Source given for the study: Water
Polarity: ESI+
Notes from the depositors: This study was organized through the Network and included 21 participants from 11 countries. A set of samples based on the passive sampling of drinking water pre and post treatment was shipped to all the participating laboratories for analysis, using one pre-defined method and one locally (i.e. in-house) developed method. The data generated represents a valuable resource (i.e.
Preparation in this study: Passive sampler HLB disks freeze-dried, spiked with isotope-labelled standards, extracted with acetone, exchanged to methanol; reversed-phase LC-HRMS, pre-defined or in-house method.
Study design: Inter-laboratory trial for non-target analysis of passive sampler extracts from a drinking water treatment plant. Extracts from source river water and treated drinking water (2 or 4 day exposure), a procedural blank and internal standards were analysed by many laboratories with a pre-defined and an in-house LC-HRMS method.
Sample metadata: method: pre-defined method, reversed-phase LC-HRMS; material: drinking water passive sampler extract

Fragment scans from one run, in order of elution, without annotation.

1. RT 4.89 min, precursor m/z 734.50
283.0477/204
285.0446/300
336.0473/557
338.0465/999
340.0438/819
342.0391/351
342.0443/343
389.0555/228
391.0501/576
393.0471/533
395.0406/259
395.0462/249
444.0516/537
446.0483/552
448.0465/391
497.0561/237
499.0551/263
501.0517/229

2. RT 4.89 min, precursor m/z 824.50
336.0499/315
338.0491/465
340.0438/332
391.0557/508
393.0471/473
442.0535/324
444.0576/941
446.0513/939
448.0525/499
495.0612/280
497.0530/853
499.0519/999
501.0485/752
550.0569/320
552.0503/331
552.0635/335
554.0472/315
605.0620/315

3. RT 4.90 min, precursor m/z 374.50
71.0348/685
73.0316/194
88.0606/470
90.0613/217
105.0882/130
124.0374/83
177.0431/999
179.0400/939
181.0329/322
230.0448/102
232.0430/93
283.0482/139
285.0450/203
287.0394/139
336.0479/93
338.0418/120
338.0522/120
340.0469/93

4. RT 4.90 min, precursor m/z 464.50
71.0337/194
88.0606/197
177.0412/966
179.0400/999
181.0386/307
194.0641/85
194.0719/85
196.0676/96
230.0534/149
232.0430/158
234.0348/90
283.0529/224
285.0498/352
287.0394/265
336.0453/151
338.0470/283
340.0521/274
342.0500/138

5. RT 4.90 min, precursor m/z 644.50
177.0412/412
179.0438/387
283.0387/286
285.0450/449
287.0346/366
287.0466/352
336.0479/401
337.0467/256
338.0496/999
339.0514/484
340.0443/964
391.0563/530
392.0443/304
393.0476/515
444.0463/413
444.0612/367
446.0608/389
448.0501/322

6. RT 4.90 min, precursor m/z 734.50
283.0482/203
285.0450/292
287.0418/205
336.0504/619
338.0470/999
340.0443/794
342.0422/406
389.0533/230
389.0589/222
391.0507/599
393.0476/587
395.0440/276
442.0571/231
444.0522/528
446.0519/560
448.0501/389
497.0568/244
499.0525/281

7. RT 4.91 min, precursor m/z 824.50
336.0530/223
338.0522/370
340.0469/314
391.0535/431
393.0504/390
442.0600/281
444.0522/663
446.0549/851
448.0501/419
497.0536/712
499.0557/999
501.0523/672
503.0497/325
550.0576/309
551.0538/218
552.0576/418
605.0696/313
607.0524/226

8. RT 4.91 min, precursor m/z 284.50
71.0345/244
71.0393/157
73.0313/120
88.0603/120
88.0630/223
121.0253/85
121.0998/85
141.0669/85
149.0198/999
149.0249/659
177.0410/189
177.0447/120
179.0341/172
179.0398/120
201.0442/137
201.0522/154
279.0800/137
279.0895/120

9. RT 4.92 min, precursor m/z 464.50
71.0357/160
88.0630/214
105.0908/103
177.0410/999
179.0398/831
179.0511/166
181.0365/316
194.0717/113
230.0446/159
232.0429/177
234.0411/107
283.0504/196
285.0474/374
287.0465/223
289.0430/107
336.0530/152
338.0470/257
340.0521/229

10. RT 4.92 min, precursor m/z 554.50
71.0369/249
88.0603/200
177.0429/558
179.0416/572
283.0504/409
285.0426/685
285.0593/210
287.0465/360
336.0504/361
338.0496/999
339.0514/263
340.0495/681
342.0396/326
391.0396/282
391.0564/267
393.0561/280
395.0469/200
446.0521/217

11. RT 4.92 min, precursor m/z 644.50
177.0447/442
179.0379/371
283.0457/271
285.0450/514
287.0417/271
336.0504/394
337.0519/248
338.0470/999
339.0462/384
340.0443/724
342.0370/213
391.0508/421
393.0533/361
395.0441/180
444.0525/441
446.0521/332
448.0533/211

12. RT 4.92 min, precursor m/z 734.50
283.0481/221
285.0450/341
287.0417/231
336.0504/669
338.0470/999
340.0443/816
342.0422/388
389.0534/223
391.0508/576
393.0477/619
395.0469/280
442.0543/200
444.0554/525
446.0521/552
448.0503/347
497.0571/212
499.0560/252
501.0495/197
